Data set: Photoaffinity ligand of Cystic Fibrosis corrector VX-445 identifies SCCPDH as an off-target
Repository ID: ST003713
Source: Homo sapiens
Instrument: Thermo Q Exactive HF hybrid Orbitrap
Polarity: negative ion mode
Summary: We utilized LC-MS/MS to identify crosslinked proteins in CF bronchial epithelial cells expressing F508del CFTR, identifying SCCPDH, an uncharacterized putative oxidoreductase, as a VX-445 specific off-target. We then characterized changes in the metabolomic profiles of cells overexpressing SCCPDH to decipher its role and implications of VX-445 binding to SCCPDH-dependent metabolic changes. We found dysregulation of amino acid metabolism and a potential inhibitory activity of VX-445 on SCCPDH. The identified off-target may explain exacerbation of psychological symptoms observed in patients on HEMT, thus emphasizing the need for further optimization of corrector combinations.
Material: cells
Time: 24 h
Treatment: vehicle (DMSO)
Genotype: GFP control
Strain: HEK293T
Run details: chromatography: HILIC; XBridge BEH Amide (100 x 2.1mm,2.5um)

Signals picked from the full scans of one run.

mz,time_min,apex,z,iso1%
247.057,9.17,1.6e5,-,-
280.104,9.17,2.9e4,-,-
231.027,9.19,5.0e4,-,-
450.173,9.20,5.4e4,-,-
260.026,9.22,3.9e4,-,-
91.030,9.22,2.6e4,-,-
174.955,9.23,1.4e5,-,-
356.999,9.23,1.2e5,-,-
323.048,9.24,3.3e4,1,17
220.987,9.25,2.5e4,-,-
322.044,9.26,2.8e5,-,-
278.993,9.26,2.5e4,-,-
241.012,9.26,1.4e5,1,7
420.022,9.26,6.3e4,-,-
338.988,9.27,2.9e4,-,-
191.019,9.27,2.5e5,-,-
460.028,9.29,7.0e4,-,-
174.955,9.30,1.5e5,-,-
482.009,9.30,2.6e4,-,-
422.088,9.31,8.4e4,1,18
363.035,9.31,2.8e4,-,-
176.935,9.32,8.7e4,-,-
115.003,9.34,4.6e4,-,-
213.085,9.34,3.9e4,-,-
112.985,9.34,2.3e5,1,3
116.928,9.34,8.5e4,-,-
146.101,9.35,6.1e4,-,-
135.029,9.35,4.2e4,-,-
378.981,9.35,3.4e4,-,-
165.040,9.35,2.8e4,-,-
336.887,9.36,3.8e4,-,-
294.036,9.37,2.5e4,-,-
106.040,9.37,6.6e4,-,-
336.051,9.37,3.0e4,-,-
225.099,9.38,5.9e4,1,14
171.006,9.39,1.5e5,1,4
392.013,9.39,3.5e4,-,-
111.008,9.39,2.6e4,-,-
489.990,9.39,2.8e4,-,-
370.031,9.41,2.6e4,-,-
131.082,9.43,6.8e4,-,-
371.015,9.43,4.4e4,-,-
154.061,9.44,9.8e4,-,-
334.126,9.46,3.3e4,-,-
220.987,9.47,2.5e4,-,-
476.958,9.49,2.9e4,-,-
258.038,9.52,2.2e5,-,-
549.168,9.59,9.2e4,1,23
784.152,9.59,3.8e4,1,29
601.140,9.59,3.5e4,1,23
174.955,9.60,1.8e5,-,-
91.030,9.62,2.7e4,-,-
387.010,9.62,3.8e4,-,-
187.941,9.62,2.9e4,-,-
348.001,9.63,2.6e4,-,-
289.033,9.64,1.7e5,1,9
412.882,9.65,4.7e4,-,-
136.862,9.66,2.9e4,-,-
194.946,9.67,1.5e5,-,-
434.864,9.69,2.6e4,-,-
343.091,9.75,4.5e4,1,9
228.028,9.75,3.0e4,-,-
112.985,9.76,2.1e5,-,-
342.088,9.77,1.9e5,-,-
134.046,9.78,1.1e5,1,6
91.030,9.81,2.6e4,-,-
356.999,9.86,1.0e5,-,-
174.955,9.86,2.0e5,-,-
382.550,9.87,3.2e4,2,34
373.102,9.87,5.4e4,-,-
275.125,9.88,2.5e5,1,12
91.030,9.88,2.6e4,-,-
449.153,9.91,4.7e4,-,-
112.985,9.92,2.0e5,-,-
261.109,9.93,1.0e5,1,12
354.061,9.93,1.4e5,1,12
782.062,9.95,3.7e4,-,-
235.003,9.95,2.6e4,-,-
475.090,9.95,4.5e4,-,-
858.058,9.95,3.1e4,1,34
540.054,9.96,2.7e5,1,16
760.080,9.96,2.3e5,1,21
73.569,9.96,6.4e4,-,-
711.092,9.96,4.6e4,2,54
662.605,9.97,3.3e4,-,-
112.936,9.97,2.4e5,-,-
112.985,9.97,1.9e5,-,-
730.091,9.97,4.7e4,-,-
114.932,9.98,2.5e4,-,-
111.008,9.98,3.8e4,-,-
133.013,9.99,1.7e5,-,-
202.997,9.99,2.9e4,-,-
112.985,10.01,2.1e5,-,-
884.171,10.01,6.7e4,1,34
111.008,10.02,4.2e4,-,-
290.968,10.02,2.5e4,-,-
319.043,10.02,6.6e4,1,10
112.985,10.03,2.1e5,-,-
320.040,10.03,3.0e4,1,25
90.010,10.04,6.1e4,-,-
134.027,10.04,4.0e4,-,-
195.050,10.04,1.6e5,-,-
106.041,10.04,9.0e4,-,-
443.127,10.04,4.0e4,1,18
243.042,10.05,8.5e4,1,8
90.010,10.05,5.4e4,-,-
465.109,10.05,2.7e4,-,-
133.013,10.06,1.6e5,-,-
481.090,10.06,3.7e4,-,-
356.999,10.06,6.5e4,-,-
341.019,10.07,5.5e4,-,-
111.008,10.07,4.7e4,-,-
438.996,10.09,3.0e4,-,-
174.955,10.10,2.2e5,-,-
91.030,10.10,2.7e4,-,-
111.008,10.10,3.7e4,-,-
132.867,10.15,7.0e4,-,-
134.046,10.17,6.7e4,-,-
194.946,10.20,9.6e4,-,-
533.106,10.20,5.5e4,-,-
174.955,10.21,2.3e5,-,-
164.956,10.21,3.7e4,-,-
314.905,10.21,4.0e4,-,-
412.882,10.21,2.8e4,-,-
191.019,10.22,2.8e5,-,-
104.025,10.22,4.1e4,-,-
338.066,10.23,3.4e4,-,-
191.019,10.24,2.8e5,-,-
216.928,10.24,5.5e4,-,-
136.862,10.25,2.9e4,-,-
91.030,10.25,2.7e4,-,-
445.053,10.25,2.5e4,-,-
191.019,10.25,2.8e5,-,-
134.865,10.25,3.3e4,-,-
132.867,10.26,9.5e4,-,-
134.864,10.26,5.5e4,-,-
111.008,10.27,2.6e4,-,-
96.960,10.28,1.0e5,-,-
613.141,10.28,2.6e5,1,21
232.932,10.30,2.4e4,-,-
160.975,10.31,1.6e5,-,-
132.980,10.31,2.4e4,-,-
134.046,10.32,6.4e4,-,-
210.950,10.32,6.2e4,-,-
174.955,10.34,2.5e5,-,-
235.926,10.34,3.8e4,-,-
226.966,10.34,3.7e4,-,-
112.985,10.34,1.5e5,-,-
160.982,10.34,1.1e5,-,-
289.949,10.34,6.1e4,1,31
262.930,10.35,5.6e4,1,26
175.968,10.35,3.5e4,-,-
502.917,10.35,2.4e4,1,43
174.955,10.35,2.6e5,-,-
148.949,10.35,4.3e4,-,-
304.909,10.36,3.6e4,-,-
501.921,10.36,2.8e4,-,-
742.801,10.36,2.6e4,-,-
500.920,10.36,4.5e4,-,-
173.925,10.36,2.8e4,-,-
86.994,10.37,4.4e4,-,-
192.939,10.37,3.7e4,1,17
164.944,10.38,9.6e4,-,-
288.936,10.38,4.3e4,-,-
244.964,10.38,2.5e4,-,-
86.994,10.38,5.0e4,-,-
210.940,10.39,2.6e5,-,-
386.939,10.39,1.9e5,1,42
336.521,10.39,1.4e5,2,32
210.949,10.39,1.2e5,-,-
165.935,10.39,1.0e5,-,-
120.954,10.39,3.7e4,-,-
506.876,10.39,2.9e4,-,-
116.928,10.39,9.6e4,-,-
392.896,10.39,7.1e4,-,-
617.060,10.40,1.0e5,2,56
396.489,10.40,5.8e4,2,43
278.915,10.40,2.6e5,1,27
136.939,10.40,1.2e5,1,13
278.925,10.40,6.1e4,-,-
370.508,10.40,6.0e4,1,27
393.511,10.40,5.0e4,-,-
330.877,10.40,4.2e4,1,27
262.912,10.40,4.1e4,-,-
430.476,10.40,3.8e4,2,51
276.954,10.40,3.6e4,-,-
404.496,10.40,3.6e4,2,58
666.044,10.40,3.3e4,2,66
394.893,10.40,3.1e4,-,-
423.469,10.40,2.7e4,-,-
337.520,10.40,2.7e4,-,-
151.520,10.40,2.4e4,-,-
106.041,10.40,1.0e5,-,-
97.959,10.40,5.9e4,-,-
120.944,10.40,5.5e4,-,-
275.957,10.40,5.5e4,1,32
726.012,10.40,5.1e4,1,45
788.031,10.40,4.0e4,1,68
393.896,10.40,3.0e4,-,-
79.957,10.40,2.5e4,-,-
